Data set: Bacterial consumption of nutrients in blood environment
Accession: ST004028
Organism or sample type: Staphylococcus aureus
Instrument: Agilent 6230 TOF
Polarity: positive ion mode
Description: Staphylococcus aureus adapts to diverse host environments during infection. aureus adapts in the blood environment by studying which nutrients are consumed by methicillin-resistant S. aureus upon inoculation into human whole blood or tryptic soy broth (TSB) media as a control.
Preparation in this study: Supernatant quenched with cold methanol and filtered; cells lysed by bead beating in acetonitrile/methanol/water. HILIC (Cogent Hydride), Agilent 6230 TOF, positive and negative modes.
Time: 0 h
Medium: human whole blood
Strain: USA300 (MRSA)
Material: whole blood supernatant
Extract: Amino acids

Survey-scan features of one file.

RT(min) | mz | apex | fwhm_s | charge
4.63 | 146.981 | 2.1e4 | 152 | -
4.63 | 840.515 | 1.2e4 | 35 | -
4.63 | 770.065 | 1.1e4 | 21 | -
4.64 | 173.032 | 1.2e4 | 57 | -
4.64 | 273.180 | 9.9e3 | 23 | -
4.64 | 729.930 | 9.5e3 | 20 | 2
4.64 | 342.267 | 8.5e3 | 11 | -
4.66 | 197.121 | 2.6e4 | 90 | -
4.66 | 289.212 | 9.6e3 | 16 | -
4.68 | 408.330 | 1.0e4 | 9 | -
4.68 | 356.281 | 8.0e3 | 4 | -
4.69 | 439.152 | 1.1e4 | 10 | -
4.69 | 539.387 | 9.3e3 | 4 | -
4.71 | 336.197 | 9.6e3 | 27 | -
4.71 | 311.178 | 8.2e3 | 8 | -
4.73 | 65.019 | 3.9e4 | 93 | -
4.73 | 679.307 | 2.9e4 | 33 | 1
4.73 | 279.177 | 1.9e4 | 25 | -
4.73 | 175.059 | 1.3e4 | 16 | -
4.74 | 408.312 | 1.2e4 | 19 | -
4.74 | 848.551 | 1.2e4 | 48 | 1
4.74 | 421.240 | 8.9e3 | 131 | -
4.74 | 722.503 | 7.9e3 | 117 | -
4.76 | 839.502 | 1.1e4 | 11 | -
4.76 | 293.172 | 9.0e3 | 36 | -
4.76 | 235.144 | 8.0e3 | 19 | -
4.79 | 80.948 | 9.1e3 | 87 | -
4.79 | 280.181 | 8.5e3 | 14 | -
4.79 | 356.290 | 8.2e3 | 14 | -
4.79 | 131.110 | 7.9e3 | 16 | -
4.81 | 489.214 | 3.7e4 | 202 | -
4.82 | 527.165 | 1.8e4 | 14 | -
4.82 | 790.576 | 1.6e4 | 54 | -
4.82 | 427.267 | 1.0e4 | 18 | -
4.84 | 132.002 | 1.4e4 | 53 | -
4.84 | 408.365 | 9.5e3 | 19 | -
4.84 | 313.058 | 9.4e3 | 9 | -
4.84 | 169.094 | 8.7e3 | 27 | -
4.84 | 369.256 | 8.0e3 | 17 | -
4.86 | 121.016 | 5.0e4 | 91 | -
4.86 | 440.229 | 2.1e4 | 20 | 1
4.86 | 435.206 | 1.7e4 | 163 | -
4.86 | 458.371 | 1.1e4 | 30 | -
4.86 | 360.222 | 1.0e4 | 42 | -
4.86 | 605.145 | 9.8e3 | 9 | -
4.86 | 422.308 | 9.3e3 | 30 | -
4.86 | 341.259 | 9.2e3 | 16 | -
4.86 | 564.356 | 9.0e3 | 37 | -
4.86 | 522.326 | 8.4e3 | 17 | -
4.87 | 152.064 | 4.9e4 | 21 | -
4.87 | 190.020 | 4.2e4 | 8 | -
4.87 | 215.068 | 2.5e4 | 12 | -
4.87 | 232.085 | 1.1e4 | 7 | -
4.87 | 688.430 | 8.9e3 | 6 | -
4.89 | 168.113 | 1.9e4 | 27 | -
4.89 | 232.087 | 9.9e3 | 11 | -
4.89 | 430.166 | 8.7e3 | 39 | -
4.89 | 791.577 | 8.5e3 | 51 | -
4.89 | 389.144 | 8.3e3 | 24 | -
4.91 | 406.335 | 3.0e4 | 99 | 1
4.91 | 399.199 | 1.3e4 | 12 | -
4.91 | 1096.495 | 1.0e4 | 7 | -
4.91 | 478.325 | 1.0e4 | 9 | -
4.91 | 108.079 | 9.8e3 | 113 | -
4.91 | 125.065 | 9.3e3 | 55 | -
4.92 | 140.077 | 3.9e4 | 95 | -
4.92 | 90.976 | 1.8e4 | 53 | -
4.92 | 1118.470 | 1.5e4 | 10 | 1
4.92 | 253.151 | 9.8e3 | 30 | -
4.92 | 565.363 | 8.4e3 | 31 | -
4.92 | 319.234 | 8.2e3 | 27 | -
4.94 | 368.429 | 1.6e4 | 11 | -
4.94 | 399.248 | 1.4e4 | 18 | -
4.94 | 448.342 | 1.1e4 | 10 | -
4.94 | 250.181 | 1.1e4 | 96 | -
4.94 | 541.238 | 9.8e3 | 25 | -
4.94 | 212.148 | 9.8e3 | 116 | -
4.94 | 158.965 | 8.6e3 | 34 | -
4.96 | 538.400 | 3.7e4 | 31 | -
4.96 | 81.988 | 1.6e4 | 117 | -
4.96 | 411.052 | 1.3e4 | 16 | -
4.96 | 408.364 | 9.7e3 | 12 | -
4.96 | 507.225 | 9.6e3 | 151 | -
4.96 | 421.248 | 8.2e3 | 12 | -
4.97 | 424.350 | 4.6e4 | 14 | 1
4.97 | 400.343 | 4.1e4 | 8 | -
4.97 | 832.582 | 3.1e4 | 62 | 1
4.97 | 155.056 | 1.8e4 | 125 | -
4.97 | 521.181 | 1.4e4 | 10 | -
4.97 | 539.390 | 1.3e4 | 17 | -
4.97 | 209.114 | 1.1e4 | 7 | -
4.97 | 543.164 | 9.4e3 | 9 | -
4.97 | 273.184 | 9.1e3 | 11 | -
4.99 | 578.385 | 9.4e3 | 11 | -
4.99 | 416.293 | 8.3e3 | 27 | -
5.01 | 449.248 | 4.5e4 | 15 | -
5.01 | 881.362 | 1.2e4 | 21 | -
5.01 | 311.201 | 1.1e4 | 15 | -
5.01 | 309.141 | 1.0e4 | 6 | -
5.01 | 497.251 | 9.3e3 | 18 | -
